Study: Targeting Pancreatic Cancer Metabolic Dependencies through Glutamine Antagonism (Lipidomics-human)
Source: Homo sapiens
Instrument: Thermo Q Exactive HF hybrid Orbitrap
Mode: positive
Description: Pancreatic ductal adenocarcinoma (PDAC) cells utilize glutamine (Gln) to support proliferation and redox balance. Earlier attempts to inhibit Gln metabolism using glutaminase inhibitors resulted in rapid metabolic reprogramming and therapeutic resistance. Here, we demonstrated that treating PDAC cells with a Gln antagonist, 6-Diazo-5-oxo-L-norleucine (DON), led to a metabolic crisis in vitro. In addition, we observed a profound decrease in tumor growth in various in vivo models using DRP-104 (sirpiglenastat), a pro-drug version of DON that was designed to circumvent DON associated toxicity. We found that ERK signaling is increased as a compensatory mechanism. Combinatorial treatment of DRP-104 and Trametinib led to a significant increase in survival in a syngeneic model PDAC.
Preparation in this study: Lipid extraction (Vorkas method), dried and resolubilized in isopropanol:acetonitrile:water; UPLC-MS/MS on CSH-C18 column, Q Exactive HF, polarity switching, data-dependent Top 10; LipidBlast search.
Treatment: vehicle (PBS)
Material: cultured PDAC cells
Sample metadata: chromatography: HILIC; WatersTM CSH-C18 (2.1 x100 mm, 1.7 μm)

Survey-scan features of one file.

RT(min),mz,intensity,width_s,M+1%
14.60,249.0714,2.2e4,17,-
14.60,123.0165,2.2e4,15,-
14.63,218.9839,2.1e4,56,-
14.65,100.0248,7.5e4,15,-
14.69,114.1280,3.0e4,34,-
14.72,74.1087,8.4e4,21,-
14.72,77.7655,2.4e4,19,-
14.76,121.5138,2.8e4,18,-
14.81,371.8637,2.4e4,12,-
14.81,77.7430,2.3e4,13,-
14.81,145.0134,2.0e4,51,-
14.83,292.9415,1.5e5,12,-
14.83,244.0234,9.4e4,16,8
14.83,297.8969,6.2e4,18,-
14.83,366.9084,4.1e4,11,-
14.83,144.1133,4.0e4,23,-
14.83,242.9409,2.5e4,21,-
14.83,221.0077,2.1e4,18,-
14.86,236.9849,3.4e4,18,-
14.86,276.9639,2.8e4,14,-
14.86,121.4679,2.7e4,15,-
14.86,195.9586,2.2e4,16,-
14.86,77.7428,2.2e4,13,-
14.88,212.1504,5.0e4,22,-
14.88,104.1264,4.8e4,21,-
14.88,142.9386,4.0e4,21,-
14.88,177.9478,3.7e4,22,-
14.88,212.0409,3.3e4,11,-
14.88,104.0888,3.0e4,12,-
14.88,77.7635,2.3e4,7,-
14.88,338.9232,2.3e4,14,-
14.88,299.9805,2.0e4,32,-
14.90,240.9563,7.4e4,32,-
14.90,102.1030,4.5e4,22,-
14.90,224.9789,4.0e4,34,-
14.90,139.0472,3.4e4,36,-
14.90,121.5121,2.8e4,41,-
14.90,310.0081,2.1e4,15,-
14.95,104.0880,3.8e4,8,-
14.95,258.9541,3.7e4,32,-
14.97,274.9316,4.9e4,37,-
14.97,199.9299,3.1e4,29,-
14.99,121.4682,2.5e4,16,-
14.99,257.9200,2.0e4,41,-
15.01,273.8978,2.4e4,20,-
15.06,77.7636,2.3e4,7,-
15.13,206.1521,3.2e4,21,34
15.13,121.4660,2.6e4,7,-
15.15,121.4672,2.6e4,15,-
15.15,205.1547,2.2e4,17,-
15.15,139.1229,2.1e4,8,-
15.17,188.1156,9.6e4,14,22
15.17,212.1515,3.2e4,33,-
15.17,131.1180,3.0e4,22,-
15.27,122.0715,1.3e5,36,-
15.27,250.0377,4.6e4,18,-
15.29,121.4683,2.6e4,10,-
15.31,121.5122,2.7e4,14,-
15.36,144.0478,4.8e4,30,-
15.36,77.7655,2.4e4,11,-
15.36,77.7430,2.2e4,12,-
15.38,121.4687,2.5e4,19,-
15.45,139.0481,3.2e4,17,-
15.50,121.5118,2.5e4,7,-
15.54,138.9877,3.3e4,15,-
15.59,166.0645,1.1e5,721,-
15.59,143.0109,5.2e4,598,-
15.59,77.7649,2.4e4,25,-
15.59,220.9749,2.2e4,425,-
15.61,180.0445,1.7e5,408,-
15.64,157.0286,4.8e4,279,-
15.64,424.1008,4.7e4,15,-
15.66,97.9741,3.4e4,15,-
15.68,138.9885,3.6e4,24,-
15.70,98.0097,3.3e4,13,-
15.70,123.0657,2.8e4,13,-
15.70,121.5136,2.2e4,11,-
15.77,121.4699,2.3e4,13,-
15.80,166.0975,2.8e4,218,-
15.80,77.7416,2.2e4,10,-
15.82,121.5116,2.6e4,8,-
15.84,97.9745,3.4e4,24,-
15.84,123.0162,3.1e4,43,-
15.84,212.0398,2.9e4,46,-
15.96,98.0092,3.6e4,68,-
15.96,139.0473,3.5e4,44,-
15.96,123.0649,3.1e4,71,-
15.96,121.4677,2.7e4,29,-
15.96,198.0630,2.6e4,212,-
16.03,77.7647,2.3e4,11,-
16.08,598.0666,2.6e4,17,-
16.10,405.0084,6.2e4,15,-
16.10,121.5119,2.7e4,36,-
16.10,175.1442,2.3e4,19,-
16.10,422.0351,2.2e4,18,-
16.15,77.7653,2.1e4,10,-
16.28,212.0405,2.7e4,36,-
16.31,304.9364,5.8e4,484,-
16.33,204.1536,2.4e4,21,-
16.33,77.7650,2.1e4,17,-
